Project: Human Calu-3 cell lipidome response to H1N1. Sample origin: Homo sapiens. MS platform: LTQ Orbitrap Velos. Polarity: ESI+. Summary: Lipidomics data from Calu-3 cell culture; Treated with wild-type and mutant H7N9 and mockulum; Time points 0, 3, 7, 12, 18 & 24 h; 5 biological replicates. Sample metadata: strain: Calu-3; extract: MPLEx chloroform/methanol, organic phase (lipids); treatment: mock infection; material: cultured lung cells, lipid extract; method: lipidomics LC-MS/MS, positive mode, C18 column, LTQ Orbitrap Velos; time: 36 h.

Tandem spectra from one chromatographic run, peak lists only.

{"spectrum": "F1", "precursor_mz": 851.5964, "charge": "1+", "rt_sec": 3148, "Mz": [330.0238, 369.3320, 483.4001, 564.2262, 567.2963, 568.4571, 570.3231, 587.2018, 607.5641, 666.5804, 739.4824, 753.6803, 754.6498, 833.6383], "i": [58, 29, 36, 31, 71, 28, 58, 24, 27, 65, 68, 62, 46, 100]}

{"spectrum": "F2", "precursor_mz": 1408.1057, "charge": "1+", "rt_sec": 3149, "Mz": [690.5979, 692.6075, 693.5298, 705.9608, 706.7067, 716.6160, 718.6696, 730.6437, 777.9622, 840.6899, 875.1959, 875.8925, 899.7831, 1349.1084], "i": [5, 100, 3, 4, 15, 72, 6, 12, 2, 2, 2, 2, 6, 2]}

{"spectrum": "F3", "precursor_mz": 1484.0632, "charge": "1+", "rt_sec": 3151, "Mz": [601.5636, 602.6328, 692.5868, 693.6419, 694.5592, 706.5217, 716.7073, 742.5283, 768.7078, 790.6115, 791.6866, 792.7747, 806.6497, 975.7313], "i": [100, 3, 29, 15, 3, 5, 3, 92, 5, 10, 16, 23, 6, 4]}

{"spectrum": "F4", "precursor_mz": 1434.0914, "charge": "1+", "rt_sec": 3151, "Mz": [692.6034, 693.6637, 706.5967, 716.6770, 717.6270, 718.6117, 730.6309, 732.7635, 741.9858, 742.6233, 756.6580, 900.7573, 925.7408, 1375.1193], "i": [100, 5, 11, 53, 57, 32, 7, 5, 7, 75, 21, 5, 7, 7]}

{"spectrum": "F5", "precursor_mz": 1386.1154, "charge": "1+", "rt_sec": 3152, "Mz": [692.6586, 693.6598, 694.6376, 706.6285, 707.6627, 708.6395, 778.8363, 875.7450, 876.7150, 877.7117, 1326.1333, 1327.1794], "i": [76, 100, 33, 13, 17, 4, 1, 6, 9, 3, 3, 3]}

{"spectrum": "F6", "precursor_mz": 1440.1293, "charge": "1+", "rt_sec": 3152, "Mz": [692.6094, 693.5900, 694.5916, 706.5746, 707.6084, 746.6063, 747.6034, 748.6267, 760.6618, 761.6257, 762.5612, 929.7020, 930.7179, 1380.1488], "i": [96, 100, 23, 10, 10, 54, 76, 23, 15, 15, 5, 8, 14, 8]}

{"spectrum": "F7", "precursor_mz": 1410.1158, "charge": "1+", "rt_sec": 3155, "Mz": [692.6448, 693.6364, 694.6287, 706.6875, 707.6510, 716.6316, 717.6382, 718.6124, 730.6468, 731.6147, 876.6909, 899.6418, 900.6569, 1350.1785], "i": [94, 100, 25, 11, 12, 56, 73, 28, 9, 13, 6, 6, 9, 8]}

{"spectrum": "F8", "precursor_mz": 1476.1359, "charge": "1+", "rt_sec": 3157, "Mz": [690.5546, 691.7610, 692.6036, 706.5973, 716.6870, 717.5950, 758.5846, 759.5814, 784.5989, 785.6079, 798.6312, 875.5734, 967.6100, 1417.1250], "i": [3, 4, 100, 11, 6, 7, 8, 7, 84, 5, 14, 3, 12, 6]}

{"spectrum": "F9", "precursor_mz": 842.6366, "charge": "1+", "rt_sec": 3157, "Mz": [183.9809, 207.0157, 462.3048, 477.1824, 490.9187, 573.5861, 636.5404, 657.6645, 659.6278, 674.1302, 783.5382, 784.2920, 793.5913, 824.7565], "i": [100, 29, 19, 15, 23, 26, 83, 29, 26, 15, 18, 25, 15, 30]}

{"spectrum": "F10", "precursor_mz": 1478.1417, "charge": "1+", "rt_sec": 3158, "Mz": [692.6047, 693.6127, 694.5842, 706.6556, 707.6314, 746.6152, 784.6145, 785.6166, 786.5985, 798.6758, 799.6617, 967.6593, 968.6873, 1418.1567], "i": [100, 97, 22, 12, 13, 6, 65, 95, 24, 12, 17, 8, 14, 8]}

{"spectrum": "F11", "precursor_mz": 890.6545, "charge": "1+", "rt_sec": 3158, "Mz": [183.9419, 464.4775, 504.4421, 566.7492, 580.5328, 594.1653, 705.5862, 707.5590, 721.2306, 830.5928, 831.6295, 835.4873, 848.0673, 872.7557], "i": [25, 31, 15, 21, 17, 22, 86, 14, 17, 50, 15, 32, 25, 100]}

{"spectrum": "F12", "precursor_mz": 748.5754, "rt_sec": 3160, "Mz": [184.0337, 185.0362, 186.0530, 266.2889, 359.2991, 364.2751, 385.2935, 388.2834, 390.2902, 563.5980, 607.6294, 623.6904, 624.6353, 730.6077], "i": [100, 21, 4, 1, 1, 49, 18, 2, 6, 6, 1, 1, 1, 10]}
